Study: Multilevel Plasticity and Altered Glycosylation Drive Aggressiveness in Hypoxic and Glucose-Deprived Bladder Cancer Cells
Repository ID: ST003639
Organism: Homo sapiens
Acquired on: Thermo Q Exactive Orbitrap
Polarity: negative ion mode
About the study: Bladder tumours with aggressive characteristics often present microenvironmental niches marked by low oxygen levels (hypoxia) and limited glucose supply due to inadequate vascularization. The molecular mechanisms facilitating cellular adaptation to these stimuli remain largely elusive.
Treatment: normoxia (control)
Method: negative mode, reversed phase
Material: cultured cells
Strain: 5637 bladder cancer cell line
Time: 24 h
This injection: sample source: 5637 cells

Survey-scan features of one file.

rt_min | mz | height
15.75 | 196.9438 | 4.0e5
15.75 | 396.8392 | 3.0e5
15.75 | 170.9458 | 2.9e5
15.75 | 164.8356 | 2.9e5
15.75 | 270.9299 | 2.7e5
15.75 | 192.9105 | 2.6e5
15.75 | 257.0004 | 2.5e5
15.75 | 178.9955 | 2.2e5
15.75 | 199.8498 | 1.9e5
15.75 | 346.8909 | 1.7e5
15.75 | 207.9655 | 1.6e5
15.75 | 266.8859 | 1.4e5
15.75 | 242.9176 | 1.4e5
15.75 | 321.8732 | 1.3e5
15.75 | 198.9410 | 1.3e5
15.75 | 191.9554 | 1.3e5
15.75 | 236.9418 | 1.2e5
15.75 | 405.8647 | 1.2e5
15.75 | 312.9133 | 1.2e5
15.75 | 335.8859 | 1.1e5
15.75 | 142.9505 | 1.1e5
15.77 | 240.8794 | 5.5e5
15.77 | 197.8523 | 3.2e5
15.77 | 206.9832 | 2.2e5
15.77 | 202.9396 | 2.1e5
15.77 | 269.9369 | 2.0e5
15.77 | 219.9300 | 1.8e5
15.77 | 234.9793 | 1.7e5
15.77 | 310.8387 | 1.6e5
15.77 | 245.9511 | 1.6e5
15.77 | 265.8958 | 1.4e5
15.77 | 287.7994 | 1.4e5
15.77 | 255.9480 | 1.4e5
15.77 | 176.9788 | 1.3e5
15.77 | 227.9525 | 1.2e5
15.77 | 397.8567 | 1.2e5
15.77 | 268.8749 | 1.2e5
15.77 | 336.8808 | 1.2e5
15.77 | 278.9434 | 9.9e4
15.77 | 364.8889 | 9.6e4
15.79 | 252.9973 | 3.3e5
15.79 | 370.8389 | 1.7e5
15.79 | 240.9238 | 1.4e5
15.79 | 181.9170 | 1.2e5
15.79 | 295.8941 | 9.9e4
15.79 | 299.8942 | 9.5e4
15.81 | 178.9153 | 5.5e5
15.81 | 267.8995 | 4.7e5
15.81 | 246.9659 | 3.0e5
15.81 | 264.9640 | 1.2e5
15.83 | 521.7754 | 1.4e5
15.83 | 305.9271 | 1.1e5
15.85 | 223.9632 | 3.1e5
15.85 | 335.8999 | 2.7e5
15.85 | 363.8941 | 2.4e5
15.85 | 169.9685 | 2.1e5
15.85 | 435.8225 | 1.2e5
15.85 | 307.8909 | 1.2e5
15.85 | 455.8105 | 1.1e5
15.85 | 384.8265 | 1.1e5
15.85 | 379.8216 | 1.0e5
15.85 | 264.9148 | 8.3e4
15.87 | 367.8366 | 6.1e5
15.87 | 139.9775 | 1.9e5
15.87 | 505.8024 | 1.5e5
15.87 | 384.8391 | 1.5e5
15.87 | 413.8419 | 1.2e5
15.87 | 263.8665 | 1.2e5
15.87 | 317.8232 | 1.1e5
15.87 | 183.9252 | 8.4e4
15.87 | 182.9777 | 8.2e4
15.87 | 452.7902 | 7.9e4
15.90 | 304.9087 | 1.8e5
15.90 | 246.9427 | 1.6e5
15.90 | 395.8308 | 1.5e5
15.90 | 236.9139 | 1.5e5
15.90 | 445.8136 | 1.4e5
15.90 | 357.8080 | 1.3e5
15.90 | 512.7586 | 1.2e5
15.90 | 469.7991 | 1.1e5
15.90 | 207.9395 | 1.0e5
15.92 | 284.9015 | 2.7e5
15.92 | 205.9158 | 2.6e5
15.92 | 257.8825 | 2.2e5
15.92 | 397.8695 | 2.2e5
15.92 | 484.7635 | 2.2e5
15.92 | 247.9242 | 1.7e5
15.92 | 208.9313 | 1.7e5
15.92 | 285.8778 | 1.3e5
15.92 | 496.7884 | 1.2e5
15.92 | 142.8753 | 9.7e4
15.92 | 316.8721 | 8.8e4
15.94 | 145.9302 | 3.3e5
15.94 | 338.8333 | 2.4e5
15.94 | 366.8284 | 2.2e5
15.94 | 177.9408 | 2.0e5
15.94 | 170.9414 | 1.6e5
15.94 | 265.9160 | 1.6e5
15.94 | 221.9051 | 1.3e5
15.94 | 271.8883 | 1.2e5
15.94 | 346.8419 | 9.8e4
15.94 | 365.8406 | 8.8e4
15.94 | 153.8935 | 8.6e4
15.94 | 412.8336 | 8.4e4
15.94 | 121.9059 | 8.0e4
15.94 | 122.0321 | 7.2e4
15.96 | 424.7848 | 5.1e5
15.96 | 339.8414 | 2.8e5
15.96 | 268.8254 | 2.4e5
15.96 | 269.9072 | 2.0e5
15.96 | 197.9638 | 1.6e5
15.96 | 388.8170 | 1.1e5
15.96 | 178.9238 | 1.0e5
15.96 | 277.9047 | 9.5e4
15.96 | 532.7666 | 9.4e4
15.96 | 212.8973 | 9.3e4
15.96 | 176.8578 | 8.8e4
15.96 | 275.9185 | 8.7e4
15.96 | 380.8170 | 8.7e4
15.96 | 492.7726 | 8.3e4
15.98 | 276.8587 | 2.7e5
15.98 | 179.0031 | 2.5e5
15.98 | 295.8443 | 1.8e5
15.98 | 207.9415 | 1.4e5
15.98 | 424.8192 | 1.1e5
15.98 | 104.9198 | 1.0e5
15.98 | 186.9297 | 1.0e5
15.98 | 359.8177 | 9.8e4
15.98 | 165.9022 | 9.7e4
15.98 | 159.9300 | 9.0e4
15.98 | 513.7174 | 8.0e4
16.00 | 135.9458 | 6.1e5
16.00 | 395.7820 | 5.9e5
16.00 | 396.7903 | 3.6e5
16.00 | 296.8647 | 2.0e5
16.00 | 322.8644 | 1.5e5
16.00 | 158.9345 | 1.3e5
16.00 | 171.9041 | 1.2e5
16.00 | 391.8032 | 1.1e5
16.00 | 181.8971 | 1.0e5
16.03 | 273.8679 | 3.4e5
16.03 | 153.9120 | 3.4e5
16.03 | 301.8628 | 3.0e5
16.03 | 541.7117 | 1.3e5
16.03 | 135.9013 | 1.3e5
16.03 | 441.7749 | 1.1e5
16.03 | 221.9473 | 9.4e4
16.03 | 419.7486 | 8.8e4
16.03 | 198.9064 | 8.8e4
16.03 | 167.8816 | 8.6e4
16.03 | 225.9092 | 8.2e4
16.03 | 219.0511 | 8.0e4
16.05 | 498.7856 | 3.7e5
16.05 | 244.8851 | 1.7e5
16.05 | 515.7754 | 1.5e5
16.05 | 393.7866 | 1.3e5
16.05 | 412.7722 | 1.1e5
16.05 | 463.7692 | 8.7e4
16.05 | 312.8160 | 8.0e4
16.05 | 386.7616 | 7.1e4
16.05 | 413.7810 | 6.8e4
16.07 | 330.8163 | 4.2e5
16.07 | 358.8112 | 2.1e5
16.07 | 244.9141 | 1.2e5
16.07 | 440.8293 | 1.1e5
16.07 | 281.8760 | 1.1e5
16.07 | 198.9024 | 9.4e4
16.07 | 274.8758 | 9.3e4
16.07 | 447.7437 | 7.7e4
16.09 | 313.8136 | 6.1e5
16.09 | 247.8396 | 3.2e5
16.09 | 302.8211 | 1.8e5
16.09 | 169.8976 | 1.5e5
16.09 | 155.9091 | 1.1e5
16.09 | 230.8781 | 9.5e4
16.09 | 183.8770 | 9.3e4
16.09 | 185.8779 | 9.1e4
16.09 | 223.9025 | 8.8e4
16.09 | 381.8013 | 8.1e4
16.09 | 98.9634 | 7.9e4
16.09 | 346.8031 | 7.1e4
16.11 | 469.7823 | 1.3e5
16.11 | 422.7897 | 1.0e5
16.11 | 203.8587 | 1.0e5
16.11 | 132.9222 | 8.6e4
16.11 | 448.7516 | 7.5e4
16.13 | 408.8120 | 1.8e5
16.13 | 211.8925 | 1.2e5
16.13 | 194.9276 | 1.1e5
16.13 | 245.8602 | 1.1e5
16.13 | 197.8858 | 8.5e4
16.16 | 248.8477 | 1.0e5
16.16 | 222.8982 | 8.5e4
16.16 | 236.9304 | 7.4e4
16.18 | 175.9779 | 1.8e5
16.18 | 392.8349 | 8.0e4
16.20 | 204.9317 | 2.1e5
16.20 | 218.8858 | 1.4e5
16.20 | 356.8434 | 1.0e5
16.20 | 309.8697 | 8.9e4
16.22 | 178.9528 | 1.8e5
16.22 | 179.0055 | 1.8e5
16.22 | 310.8722 | 9.3e4
16.22 | 384.8266 | 8.4e4
16.22 | 435.8216 | 7.7e4
16.24 | 278.8808 | 9.4e4
16.27 | 164.9473 | 1.1e5
16.29 | 231.8544 | 9.4e4
16.29 | 239.8882 | 7.4e4
16.29 | 78.9579 | 6.9e4
16.29 | 413.8418 | 5.7e4
16.38 | 243.9090 | 9.4e4
16.38 | 178.9235 | 9.0e4
16.38 | 176.9789 | 8.1e4
16.38 | 123.0080 | 7.7e4
16.38 | 161.9326 | 7.3e4
16.38 | 261.8760 | 6.5e4
16.40 | 198.8809 | 1.0e5
16.40 | 583.7464 | 7.0e4
16.40 | 330.8037 | 5.6e4
16.42 | 322.8526 | 7.3e4
16.42 | 184.8765 | 6.3e4
16.42 | 289.8545 | 5.8e4
16.46 | 311.8191 | 6.3e4
16.46 | 92.9190 | 6.2e4
16.46 | 356.8938 | 6.0e4
16.49 | 82.9531 | 7.5e4
16.49 | 379.8216 | 6.4e4
16.49 | 384.8267 | 6.2e4
16.49 | 283.8525 | 6.1e4
16.55 | 179.0033 | 9.1e4
16.55 | 181.9767 | 6.8e4
16.55 | 134.0465 | 6.0e4
16.57 | 233.8801 | 8.6e4
16.57 | 303.7849 | 6.7e4
16.57 | 117.0549 | 5.8e4
16.62 | 188.8531 | 8.1e4
16.64 | 359.8171 | 5.6e4
16.66 | 178.9910 | 2.9e5
16.66 | 178.9627 | 2.2e5
16.66 | 150.9928 | 1.0e5
16.66 | 207.9483 | 7.6e4
16.66 | 150.9712 | 7.1e4
16.66 | 210.9408 | 6.1e4
16.68 | 264.9642 | 6.1e4
16.68 | 354.8923 | 5.9e4
16.71 | 176.9617 | 1.0e5
16.71 | 414.7565 | 6.9e4
16.71 | 408.7923 | 6.7e4
16.71 | 327.8784 | 6.2e4
16.71 | 277.9047 | 6.2e4
16.73 | 454.8199 | 6.0e4
16.73 | 289.8547 | 6.0e4
16.73 | 249.8496 | 5.4e4
16.75 | 196.9212 | 6.4e4
16.75 | 289.9382 | 6.0e4
16.77 | 201.9242 | 5.1e4
16.79 | 165.9023 | 6.7e4
16.79 | 115.0756 | 5.7e4
16.79 | 384.8386 | 5.6e4
16.82 | 502.7622 | 5.9e4
16.82 | 135.9013 | 5.8e4
16.84 | 179.0428 | 1.1e5
16.84 | 190.8584 | 6.1e4
16.84 | 436.8175 | 6.0e4
16.86 | 179.0029 | 8.9e4
16.86 | 302.8994 | 7.5e4
16.86 | 203.8588 | 6.2e4
16.86 | 268.8748 | 5.6e4
16.88 | 178.9711 | 2.3e5
16.88 | 145.0501 | 6.0e4
16.90 | 150.9885 | 7.5e4
16.90 | 379.8217 | 7.2e4
16.90 | 337.8919 | 5.4e4
16.93 | 352.8709 | 7.3e4
16.93 | 316.8720 | 6.3e4
16.93 | 454.8200 | 5.8e4
16.93 | 186.9298 | 4.9e4
16.95 | 117.0549 | 7.0e4
16.97 | 248.9135 | 6.3e4
16.99 | 294.8807 | 6.8e4
17.01 | 277.9157 | 5.2e4
17.04 | 408.7916 | 7.8e4
17.06 | 327.8784 | 4.9e4
17.08 | 321.8734 | 6.8e4
17.08 | 136.8715 | 6.8e4
17.08 | 193.9106 | 5.9e4
17.08 | 172.8299 | 5.6e4
17.10 | 178.9918 | 3.0e5
17.10 | 207.9487 | 7.9e4
17.12 | 150.9917 | 9.9e4
17.12 | 96.9645 | 6.3e4
17.12 | 172.1420 | 6.1e4
17.15 | 150.9883 | 7.2e4
17.15 | 161.9327 | 6.6e4
17.15 | 174.9636 | 5.9e4
17.17 | 276.8978 | 6.5e4
17.21 | 372.9023 | 7.1e4
17.21 | 186.8643 | 5.5e4
17.21 | 296.8405 | 5.3e4
17.24 | 115.9198 | 6.6e4
17.26 | 178.9629 | 2.7e5
17.26 | 454.8194 | 7.1e4
17.26 | 277.9052 | 6.7e4
17.26 | 242.8768 | 6.5e4
17.26 | 469.7988 | 5.6e4
17.28 | 178.9889 | 2.1e5
17.28 | 207.9143 | 8.7e4
17.28 | 146.9442 | 5.2e4
17.30 | 148.9838 | 6.8e4
17.30 | 264.9642 | 6.3e4
17.30 | 207.9414 | 5.9e4
17.32 | 307.8906 | 9.3e4
17.32 | 145.8616 | 6.5e4
17.32 | 165.9022 | 6.2e4
17.35 | 198.8809 | 6.8e4
17.37 | 296.8650 | 6.3e4
17.37 | 244.9143 | 6.1e4
17.37 | 242.9083 | 6.0e4
17.37 | 118.9654 | 5.9e4
17.37 | 435.8211 | 5.5e4
17.39 | 150.9926 | 9.0e4
17.39 | 502.7628 | 5.3e4
17.39 | 96.9649 | 5.2e4
17.41 | 134.0465 | 6.9e4
17.41 | 336.8930 | 5.4e4
17.43 | 174.8650 | 7.0e4
17.43 | 92.9190 | 6.8e4
17.43 | 313.8225 | 6.0e4
17.43 | 122.0321 | 5.8e4
17.46 | 263.8664 | 7.0e4
17.46 | 123.0080 | 6.2e4
17.46 | 96.9540 | 5.8e4
17.46 | 309.8693 | 5.4e4
17.48 | 436.8179 | 5.9e4
17.50 | 235.9608 | 7.2e4
17.52 | 226.9815 | 6.9e4
17.52 | 318.7992 | 5.5e4
17.54 | 176.9789 | 6.8e4
17.54 | 289.8545 | 6.4e4
17.54 | 289.9384 | 6.1e4
17.57 | 185.8781 | 6.5e4
17.59 | 456.7890 | 8.0e4
17.59 | 454.8057 | 5.6e4
17.61 | 255.8229 | 7.0e4
17.61 | 218.9639 | 6.9e4
17.61 | 75.0076 | 6.5e4
17.61 | 395.8305 | 6.3e4
17.61 | 162.0191 | 6.0e4
17.61 | 190.9141 | 5.3e4
17.61 | 146.9286 | 5.3e4
17.63 | 229.9644 | 5.7e4
17.68 | 150.9885 | 7.5e4
17.68 | 358.8110 | 6.5e4
17.68 | 207.9413 | 6.0e4
17.68 | 188.8531 | 5.7e4
17.68 | 294.8808 | 5.5e4
17.70 | 483.8081 | 6.9e4
17.70 | 174.9636 | 6.1e4
17.70 | 186.8643 | 5.9e4
17.70 | 296.8647 | 5.7e4
17.72 | 482.8127 | 7.2e4
17.72 | 179.0029 | 6.6e4
17.72 | 308.8994 | 5.6e4
17.74 | 288.8074 | 5.2e4
17.79 | 193.9105 | 6.3e4
17.79 | 436.8175 | 6.1e4
17.83 | 176.9618 | 7.7e4
17.85 | 150.9885 | 8.3e4
17.85 | 190.8584 | 7.2e4
17.85 | 92.9190 | 7.2e4
17.85 | 269.8331 | 5.6e4
